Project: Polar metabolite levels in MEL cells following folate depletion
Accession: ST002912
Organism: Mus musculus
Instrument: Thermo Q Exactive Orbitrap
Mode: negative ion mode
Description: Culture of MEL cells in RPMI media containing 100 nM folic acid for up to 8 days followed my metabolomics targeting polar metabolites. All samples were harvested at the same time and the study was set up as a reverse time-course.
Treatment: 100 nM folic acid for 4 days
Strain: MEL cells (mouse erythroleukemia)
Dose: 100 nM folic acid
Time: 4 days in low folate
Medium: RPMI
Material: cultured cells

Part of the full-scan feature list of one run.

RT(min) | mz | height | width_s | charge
11.80 | 125.900 | 8.8e4 | 12 | -
11.80 | 314.007 | 8.7e4 | 33 | -
11.80 | 306.051 | 7.3e4 | 19 | -
11.80 | 743.191 | 5.8e4 | 14 | -
11.80 | 521.942 | 5.4e4 | 9 | -
11.80 | 505.964 | 5.1e4 | 7 | 1
11.80 | 476.968 | 5.0e4 | 9 | -
11.80 | 518.087 | 5.0e4 | 15 | 1
11.80 | 315.001 | 4.8e4 | 16 | -
11.80 | 110.036 | 4.2e4 | 14 | -
11.80 | 762.102 | 3.8e4 | 14 | -
11.80 | 244.974 | 3.3e4 | 9 | -
11.80 | 99.045 | 2.7e4 | 9 | -
11.80 | 117.056 | 2.5e4 | 14 | -
11.84 | 359.003 | 1.4e5 | 12 | -
11.84 | 274.058 | 1.1e5 | 14 | -
11.84 | 143.035 | 7.1e4 | 30 | -
11.84 | 744.089 | 6.5e4 | 19 | -
11.84 | 560.543 | 4.7e4 | 12 | -
11.84 | 505.964 | 4.5e4 | 5 | 1
11.84 | 94.984 | 4.3e4 | 12 | -
11.84 | 118.051 | 3.7e4 | 49 | -
11.84 | 377.014 | 3.5e4 | 19 | -
11.88 | 244.953 | 5.5e5 | 14 | -
11.88 | 405.074 | 2.4e5 | 14 | 1
11.88 | 549.549 | 2.2e5 | 12 | 2
11.88 | 236.024 | 2.2e5 | 14 | -
11.88 | 322.931 | 1.7e5 | 14 | -
11.88 | 226.942 | 8.9e4 | 14 | -
11.88 | 334.959 | 5.3e4 | 9 | -
11.88 | 610.117 | 5.2e4 | 14 | -
11.88 | 569.554 | 5.1e4 | 12 | 2
11.88 | 667.069 | 5.0e4 | 16 | -
11.88 | 235.027 | 4.6e4 | 16 | -
11.88 | 305.086 | 4.3e4 | 9 | -
11.88 | 257.479 | 4.0e4 | 12 | -
11.88 | 154.051 | 3.9e4 | 12 | -
11.88 | 267.036 | 3.9e4 | 16 | -
11.88 | 137.025 | 3.6e4 | 53 | -
11.88 | 233.155 | 3.3e4 | 33 | -
11.88 | 87.045 | 3.0e4 | 9 | -
11.88 | 333.029 | 2.8e4 | 9 | -
11.88 | 145.062 | 2.4e4 | 19 | -
11.91 | 452.084 | 2.4e5 | 14 | 1
11.91 | 617.156 | 1.2e5 | 14 | -
11.91 | 649.100 | 1.2e5 | 14 | 1
11.91 | 152.535 | 1.1e5 | 16 | -
11.91 | 203.044 | 1.1e5 | 12 | -
11.91 | 655.113 | 1.1e5 | 19 | 1
11.91 | 225.538 | 1.0e5 | 14 | -
11.91 | 636.134 | 9.3e4 | 14 | -
11.91 | 304.062 | 8.8e4 | 14 | -
11.91 | 709.126 | 6.8e4 | 14 | -
11.91 | 125.900 | 6.8e4 | 12 | -
11.91 | 120.973 | 6.2e4 | 53 | -
11.91 | 203.057 | 6.0e4 | 28 | -
11.91 | 307.569 | 5.9e4 | 12 | -
11.91 | 673.061 | 4.7e4 | 12 | -
11.91 | 148.965 | 4.4e4 | 12 | -
11.91 | 278.003 | 4.4e4 | 28 | -
11.91 | 188.021 | 4.0e4 | 30 | -
11.95 | 275.089 | 3.0e5 | 12 | 1
11.95 | 308.979 | 2.0e5 | 30 | -
11.95 | 210.034 | 1.2e5 | 35 | -
11.95 | 272.089 | 5.8e4 | 14 | -
11.95 | 157.087 | 5.3e4 | 63 | -
11.95 | 126.020 | 5.0e4 | 21 | -
11.95 | 168.013 | 4.9e4 | 51 | -
11.95 | 100.988 | 4.0e4 | 16 | -
11.95 | 276.073 | 3.5e4 | 12 | -
11.95 | 154.088 | 3.2e4 | 37 | -
11.95 | 90.028 | 3.1e4 | 19 | -
11.95 | 309.173 | 3.0e4 | 9 | -
11.95 | 70.350 | 2.8e4 | 9 | -
11.95 | 212.003 | 2.8e4 | 12 | -
11.99 | 293.535 | 2.5e5 | 16 | -
11.99 | 278.999 | 1.7e5 | 40 | -
11.99 | 554.126 | 7.3e4 | 12 | -
11.99 | 160.950 | 5.9e4 | 318 | -
11.99 | 485.937 | 4.4e4 | 12 | -
11.99 | 262.954 | 4.1e4 | 9 | -
11.99 | 315.002 | 3.3e4 | 9 | -
11.99 | 610.061 | 2.8e4 | 9 | -
12.03 | 275.018 | 5.3e5 | 14 | -
12.03 | 261.073 | 4.1e5 | 16 | 1
12.03 | 209.976 | 2.5e5 | 12 | -
12.03 | 558.040 | 2.5e5 | 14 | 2
12.03 | 270.940 | 2.4e5 | 12 | -
12.03 | 287.954 | 2.2e5 | 12 | -
12.03 | 232.010 | 2.1e5 | 23 | -
12.03 | 281.016 | 1.7e5 | 12 | -
12.03 | 366.928 | 1.3e5 | 9 | -
12.03 | 463.968 | 1.3e5 | 14 | -
12.03 | 116.983 | 1.0e5 | 56 | -
12.03 | 289.950 | 1.0e5 | 9 | -
12.03 | 132.995 | 8.2e4 | 12 | -
12.03 | 269.943 | 6.3e4 | 9 | -
12.03 | 138.988 | 5.8e4 | 23 | -
12.03 | 242.465 | 5.0e4 | 12 | -
12.07 | 229.047 | 1.4e5 | 12 | -
12.07 | 211.972 | 4.2e4 | 12 | -
12.07 | 160.026 | 3.9e4 | 26 | -
12.11 | 518.959 | 3.3e5 | 14 | 1
12.11 | 258.976 | 3.0e5 | 12 | 2
12.11 | 501.936 | 1.4e5 | 9 | 2
12.11 | 542.929 | 1.1e5 | 14 | -
12.11 | 417.023 | 1.1e5 | 16 | -
12.11 | 338.006 | 1.0e5 | 35 | -
12.11 | 264.943 | 9.7e4 | 12 | -
12.11 | 542.890 | 7.0e4 | 12 | -
12.11 | 372.985 | 4.0e4 | 9 | -
12.11 | 504.893 | 3.8e4 | 12 | -
12.15 | 272.993 | 5.0e5 | 14 | -
12.15 | 111.020 | 3.8e5 | 16 | -
12.15 | 392.905 | 3.0e5 | 14 | -
12.15 | 526.913 | 2.9e5 | 16 | 1
12.15 | 505.433 | 2.2e5 | 9 | 1
12.15 | 414.973 | 2.0e5 | 19 | -
12.15 | 259.951 | 1.9e5 | 12 | -
12.15 | 240.978 | 1.8e5 | 16 | -
12.15 | 74.994 | 1.7e5 | 23 | -
12.15 | 264.953 | 1.6e5 | 23 | -
12.15 | 158.926 | 1.5e5 | 16 | -
12.15 | 522.942 | 1.4e5 | 14 | -
12.15 | 512.922 | 1.4e5 | 12 | 2
12.15 | 500.962 | 1.2e5 | 9 | 1
12.15 | 281.973 | 1.1e5 | 14 | -
12.15 | 746.922 | 1.1e5 | 9 | -
12.15 | 174.938 | 9.8e4 | 19 | -
12.15 | 282.954 | 8.9e4 | 12 | -
12.15 | 306.998 | 8.2e4 | 9 | -
12.15 | 304.983 | 7.0e4 | 9 | -
12.15 | 260.861 | 6.8e4 | 14 | -
12.15 | 553.921 | 6.4e4 | 14 | -
12.15 | 176.936 | 5.9e4 | 14 | -
12.15 | 241.012 | 5.7e4 | 16 | -
12.15 | 490.949 | 5.3e4 | 9 | -
12.15 | 505.461 | 5.2e4 | 7 | -
12.15 | 120.743 | 4.4e4 | 9 | -
12.15 | 269.951 | 4.3e4 | 12 | -
12.15 | 511.946 | 3.8e4 | 8 | -
12.15 | 436.943 | 3.8e4 | 16 | -
12.15 | 185.082 | 3.7e4 | 16 | -
12.15 | 326.189 | 3.5e4 | 14 | -
12.18 | 421.961 | 5.1e5 | 12 | 2
12.18 | 360.972 | 4.2e5 | 16 | -
12.18 | 200.994 | 2.8e5 | 14 | -
12.18 | 359.990 | 2.3e5 | 12 | -
12.18 | 302.967 | 1.9e5 | 14 | -
12.18 | 169.493 | 1.2e5 | 16 | -
12.18 | 300.946 | 1.1e5 | 9 | -
12.18 | 844.936 | 1.0e5 | 14 | -
12.18 | 253.463 | 9.7e4 | 19 | -
12.18 | 535.885 | 9.5e4 | 12 | -
12.18 | 156.944 | 9.1e4 | 93 | -
12.18 | 678.990 | 8.9e4 | 12 | -
12.18 | 376.937 | 8.8e4 | 12 | -
12.18 | 335.990 | 8.6e4 | 14 | -
12.18 | 564.954 | 8.4e4 | 16 | -
12.18 | 125.900 | 7.5e4 | 19 | -
12.18 | 265.468 | 7.4e4 | 9 | -
12.18 | 320.978 | 7.2e4 | 14 | -
12.18 | 482.916 | 7.1e4 | 9 | -
12.18 | 380.959 | 6.7e4 | 7 | -
12.18 | 440.943 | 6.5e4 | 12 | -
12.18 | 362.052 | 5.4e4 | 9 | -
12.18 | 515.924 | 5.0e4 | 7 | -
12.18 | 603.904 | 4.0e4 | 9 | -
12.22 | 436.957 | 4.4e5 | 14 | -
12.22 | 196.924 | 3.8e5 | 12 | -
12.22 | 144.981 | 1.8e5 | 12 | -
12.22 | 437.926 | 1.8e5 | 14 | 1
12.22 | 211.002 | 1.4e5 | 19 | -
12.22 | 228.967 | 1.2e5 | 14 | -
12.22 | 580.932 | 1.0e5 | 9 | -
12.22 | 696.963 | 9.8e4 | 12 | -
12.22 | 358.961 | 9.8e4 | 9 | -
12.22 | 299.956 | 9.5e4 | 16 | -
12.22 | 218.459 | 8.8e4 | 14 | -
12.22 | 360.960 | 8.2e4 | 14 | -
12.22 | 429.950 | 8.1e4 | 9 | -
12.22 | 176.917 | 6.7e4 | 9 | -
12.22 | 195.927 | 6.7e4 | 9 | -
12.22 | 196.932 | 6.5e4 | 9 | -
12.22 | 260.967 | 5.9e4 | 14 | -
12.22 | 138.980 | 4.4e4 | 14 | -
12.22 | 398.957 | 4.4e4 | 9 | -
12.22 | 513.921 | 4.0e4 | 14 | -
12.26 | 85.030 | 5.0e5 | 14 | -
12.26 | 217.017 | 4.7e5 | 19 | 1
12.26 | 391.034 | 4.0e5 | 12 | -
12.26 | 118.942 | 3.4e5 | 14 | -
12.26 | 98.956 | 3.1e5 | 14 | -
12.26 | 375.039 | 3.0e5 | 16 | 1
12.26 | 246.978 | 1.9e5 | 16 | -
12.26 | 98.967 | 1.7e5 | 167 | -
12.26 | 152.918 | 1.5e5 | 12 | -
12.26 | 138.971 | 1.4e5 | 16 | -
12.26 | 390.037 | 1.1e5 | 9 | -
12.26 | 126.989 | 1.0e5 | 14 | -
